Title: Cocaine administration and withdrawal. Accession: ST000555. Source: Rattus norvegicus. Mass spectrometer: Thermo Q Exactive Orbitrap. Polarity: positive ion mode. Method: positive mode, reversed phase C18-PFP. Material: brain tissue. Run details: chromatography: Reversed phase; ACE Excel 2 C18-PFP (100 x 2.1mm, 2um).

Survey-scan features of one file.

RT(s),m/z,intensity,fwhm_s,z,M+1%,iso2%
330,751.5,3.0e4,4,-,-,-
330,584.1,2.9e4,8,-,-,-
330,556.4,2.9e4,7,-,-,-
330,306.2,2.9e4,4,-,-,-
330,345.6,1.2e5,2,-,-,-
330,329.2,1.1e5,2,-,-,-
330,482.3,6.8e4,5,1,48,-
330,330.2,6.4e4,5,-,-,-
330,665.5,5.0e4,6,-,-,-
330,429.4,4.8e4,4,-,-,-
330,366.5,4.4e4,2,-,-,-
330,336.3,4.2e4,7,-,-,-
330,334.3,4.0e4,3,-,-,-
330,463.6,4.0e4,3,-,-,-
330,882.2,3.4e4,4,-,-,-
330,874.5,3.2e4,9,-,-,-
330,386.4,3.2e4,4,-,-,-
330,467.5,3.1e4,4,-,-,-
331,332.1,1.3e5,4,-,-,-
331,518.3,7.4e4,2,1,38,-
331,728.6,7.1e4,2,-,-,-
331,454.3,6.4e4,3,-,-,-
331,664.4,4.7e4,3,1,58,-
331,613.5,3.9e4,6,-,-,-
331,681.2,3.7e4,4,-,-,-
331,604.4,3.4e4,8,-,-,-
331,315.1,6.9e4,3,-,-,-
331,292.2,4.4e4,2,-,-,-
331,309.3,4.2e4,3,-,-,-
331,424.3,4.1e4,4,-,-,-
331,253.2,3.1e4,2,-,-,-
331,895.8,2.8e4,2,-,-,-
332,777.0,8.4e4,2,-,-,-
332,680.4,4.7e4,5,-,-,-
332,341.3,4.1e4,5,-,-,-
332,487.6,3.6e4,6,-,-,-
332,645.5,3.6e4,6,-,-,-
332,879.8,3.2e4,7,-,-,-
332,736.8,3.1e4,5,-,-,-
332,706.6,2.9e4,4,-,-,-
332,685.3,4.2e4,5,-,-,-
332,682.2,4.0e4,9,-,-,-
332,880.9,3.4e4,4,-,-,-
332,657.6,3.2e4,14,-,-,-
332,443.4,3.1e4,7,-,-,-
332,636.3,1.1e5,3,1,62,-
332,576.6,1.1e5,4,-,-,-
332,270.4,9.7e4,2,-,-,-
332,308.5,8.2e4,2,-,-,-
332,317.3,6.4e4,4,-,-,-
332,316.2,5.6e4,3,-,-,-
332,679.2,5.0e4,2,-,-,-
332,920.8,4.9e4,2,1,78,-
332,981.0,4.0e4,2,-,-,-
332,888.3,3.7e4,4,-,-,-
333,959.1,1.3e5,2,1,51,-
333,641.3,8.9e4,3,-,-,-
333,753.1,4.7e4,2,-,-,-
333,659.7,4.5e4,3,-,-,-
333,844.5,4.5e4,3,1,82,-
333,583.5,4.0e4,6,-,-,-
333,923.2,3.4e4,4,-,-,-
333,587.4,3.0e4,6,-,-,-
333,731.8,8.5e4,2,-,-,-
333,359.3,7.1e4,3,-,-,-
333,754.2,6.7e4,3,-,-,-
333,678.1,6.5e4,6,-,-,-
333,638.2,6.4e4,3,1,59,-
333,615.5,5.5e4,3,-,-,-
333,639.5,3.4e4,5,-,-,-
333,692.9,3.3e4,3,-,-,-
333,712.2,3.2e4,6,-,-,-
333,898.5,2.9e4,8,-,-,-
334,694.0,3.4e4,6,-,-,-
334,358.5,3.3e4,2,-,-,-
334,676.6,2.9e4,4,-,-,-
334,656.5,2.8e4,4,-,-,-
334,698.3,2.8e4,9,-,-,-
334,729.5,6.4e4,3,-,-,-
334,612.7,5.4e4,5,-,-,-
334,734.2,3.8e4,2,-,-,-
334,689.0,3.3e4,4,-,-,-
334,686.4,2.9e4,12,-,-,-
334,996.4,2.8e4,4,-,-,-
334,947.9,2.8e4,3,-,-,-
334,780.2,6.6e4,3,1,63,-
334,405.4,5.0e4,3,-,-,-
334,406.5,4.1e4,4,-,-,-
334,688.5,4.0e4,6,-,-,-
334,590.7,4.0e4,2,-,-,-
334,471.5,3.4e4,6,-,-,-
334,972.8,3.1e4,6,-,-,-
334,911.5,3.1e4,20,-,-,-
334,831.0,3.0e4,2,-,-,-
335,279.3,1.2e5,4,1,30,-
335,612.3,1.0e5,2,-,-,-
335,611.3,7.9e4,3,-,-,-
335,610.3,7.8e4,3,-,-,-
335,333.3,6.6e4,3,-,-,-
335,365.4,5.6e4,3,1,29,-
